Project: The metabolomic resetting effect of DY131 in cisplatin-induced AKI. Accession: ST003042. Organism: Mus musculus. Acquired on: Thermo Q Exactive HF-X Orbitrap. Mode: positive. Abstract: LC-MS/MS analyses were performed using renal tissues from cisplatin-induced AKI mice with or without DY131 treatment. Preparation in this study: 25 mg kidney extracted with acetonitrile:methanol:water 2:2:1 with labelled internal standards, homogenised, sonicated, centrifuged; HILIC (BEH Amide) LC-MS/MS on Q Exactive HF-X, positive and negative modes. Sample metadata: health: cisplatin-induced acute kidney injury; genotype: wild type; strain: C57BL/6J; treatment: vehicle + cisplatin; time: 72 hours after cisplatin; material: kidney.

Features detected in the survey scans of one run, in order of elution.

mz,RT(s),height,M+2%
76.1,608,5.6e3,-
332.1,609,5.4e3,-
251.2,610,6.6e3,-
237.2,611,6.3e4,-
250.2,612,1.2e4,-
145.1,612,8.3e3,-
225.2,613,6.0e4,-
288.1,613,3.4e4,-
315.1,613,1.3e4,-
338.2,613,8.9e3,-
173.1,614,1.7e4,-
323.1,614,9.1e3,-
212.2,617,4.0e4,-
229.2,617,5.3e3,-
248.1,617,4.1e3,-
83.1,618,2.1e5,-
302.1,618,1.2e4,-
324.1,618,1.0e4,-
269.1,618,9.3e3,-
246.1,618,4.9e3,-
199.2,619,3.0e4,-
179.1,619,1.2e4,-
200.1,620,2.1e4,-
211.1,620,1.3e4,-
82.1,620,6.0e3,-
97.1,621,1.0e5,-
265.1,621,3.0e4,-
179.1,622,1.2e4,-
223.1,622,5.4e3,-
307.1,622,4.8e3,-
244.9,623,6.2e3,-
212.2,624,3.9e4,-
80.0,624,3.7e4,-
323.2,624,8.5e3,-
235.2,624,6.1e3,-
203.0,624,5.6e3,-
329.2,624,5.4e3,-
758.2,624,4.1e3,-
76.1,624,3.2e3,-
135.1,625,9.7e3,-
